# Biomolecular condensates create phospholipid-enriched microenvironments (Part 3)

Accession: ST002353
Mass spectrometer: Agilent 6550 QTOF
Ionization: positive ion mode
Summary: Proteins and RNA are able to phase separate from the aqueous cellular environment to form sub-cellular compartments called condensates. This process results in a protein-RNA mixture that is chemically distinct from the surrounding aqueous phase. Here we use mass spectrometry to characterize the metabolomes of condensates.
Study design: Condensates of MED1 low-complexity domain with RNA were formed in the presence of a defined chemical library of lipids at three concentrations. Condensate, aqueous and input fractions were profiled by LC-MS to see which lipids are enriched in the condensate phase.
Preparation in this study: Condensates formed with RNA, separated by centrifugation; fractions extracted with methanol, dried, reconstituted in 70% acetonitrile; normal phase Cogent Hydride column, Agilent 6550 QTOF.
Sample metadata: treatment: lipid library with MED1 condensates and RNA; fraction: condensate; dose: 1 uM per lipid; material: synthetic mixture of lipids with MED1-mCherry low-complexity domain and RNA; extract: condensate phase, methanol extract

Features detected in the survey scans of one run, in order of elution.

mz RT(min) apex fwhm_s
728.453 8.66 1.2e4 5
166.061 8.66 1.1e4 4
742.393 8.67 2.2e4 6
636.460 8.71 1.2e4 5
155.081 8.72 3.2e4 26
234.085 8.72 1.2e4 6
358.210 8.74 1.4e4 5
680.498 8.81 2.2e4 11
778.399 8.95 2.1e4 9
588.297 8.95 1.3e4 7
88.038 8.97 3.9e4 14
74.059 8.97 1.2e4 9
194.116 8.97 7.1e3 14
180.088 8.99 1.5e4 16
104.070 8.99 1.1e4 20
813.567 8.99 1.0e4 13
426.213 8.99 9.7e3 9
148.061 8.99 9.1e3 20
410.218 8.99 9.1e3 11
429.255 8.99 7.1e3 13
412.233 9.00 2.8e4 9
430.244 9.00 2.1e4 8
162.003 9.00 1.6e4 10
335.146 9.00 1.2e4 16
111.090 9.00 8.9e3 18
330.267 9.00 6.6e3 13
713.012 9.00 6.4e3 4
205.083 9.02 4.4e4 14
359.007 9.02 4.4e4 10
102.055 9.02 3.6e4 13
176.056 9.02 3.3e4 23
224.128 9.02 2.2e4 25
740.464 9.02 1.8e4 16
261.085 9.02 1.6e4 10
234.085 9.02 1.5e4 17
168.102 9.02 1.4e4 21
396.239 9.02 1.3e4 10
444.258 9.02 1.3e4 10
178.072 9.02 1.3e4 20
350.119 9.02 1.3e4 6
